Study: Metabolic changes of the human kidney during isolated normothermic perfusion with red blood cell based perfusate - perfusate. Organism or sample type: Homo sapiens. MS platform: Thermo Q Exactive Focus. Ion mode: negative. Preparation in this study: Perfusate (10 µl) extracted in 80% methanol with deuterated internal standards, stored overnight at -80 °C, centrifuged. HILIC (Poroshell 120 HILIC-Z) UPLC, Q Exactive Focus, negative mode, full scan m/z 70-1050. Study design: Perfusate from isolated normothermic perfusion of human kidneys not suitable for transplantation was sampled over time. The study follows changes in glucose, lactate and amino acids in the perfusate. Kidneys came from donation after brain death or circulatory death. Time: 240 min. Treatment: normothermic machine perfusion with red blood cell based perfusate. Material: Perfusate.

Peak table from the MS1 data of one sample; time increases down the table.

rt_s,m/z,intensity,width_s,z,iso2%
130,125.900,3.9e4,6,-,-
130,183.934,3.9e4,29,-,-
130,165.092,3.3e4,8,-,-
132,113.097,1.3e5,19,1,-
132,125.900,3.8e4,8,-,-
133,74.033,3.8e4,123,-,-
133,173.118,3.6e4,71,-,-
133,141.923,3.1e4,24,-,-
135,180.859,7.3e4,98,-,-
136,136.863,1.7e5,73,-,-
137,136.028,6.0e4,10,-,-
138,136.034,2.3e5,9,-,-
138,453.176,9.2e4,13,1,-
139,116.080,4.1e4,20,-,-
141,134.852,3.1e4,16,-,-
141,168.999,9.2e4,19,-,-
141,204.976,6.1e4,15,-,-
141,229.020,4.3e4,19,-,-
142,248.080,3.5e4,10,-,-
143,125.900,2.9e4,6,-,-
144,125.900,2.9e4,5,-,-
147,134.937,3.2e4,10,-,-
147,197.031,3.0e4,22,-,-
150,425.145,3.2e4,14,-,-
152,202.051,1.2e5,16,-,-
154,272.883,3.8e4,93,-,-
154,343.025,5.0e4,37,-,-
154,134.853,3.2e4,10,-,-
156,242.176,8.6e4,43,-,-
160,353.160,2.5e5,29,1,-
160,389.137,7.0e4,27,1,-
161,188.075,3.7e4,45,-,-
162,278.153,3.3e4,16,-,-
162,213.017,4.3e4,17,-,-
162,134.936,3.2e4,17,-,-
163,127.040,1.6e5,52,-,-
165,134.854,3.0e4,3,-,-
172,151.061,1.4e5,30,-,-
173,134.852,3.5e4,12,-,-
175,126.987,4.7e4,40,-,-
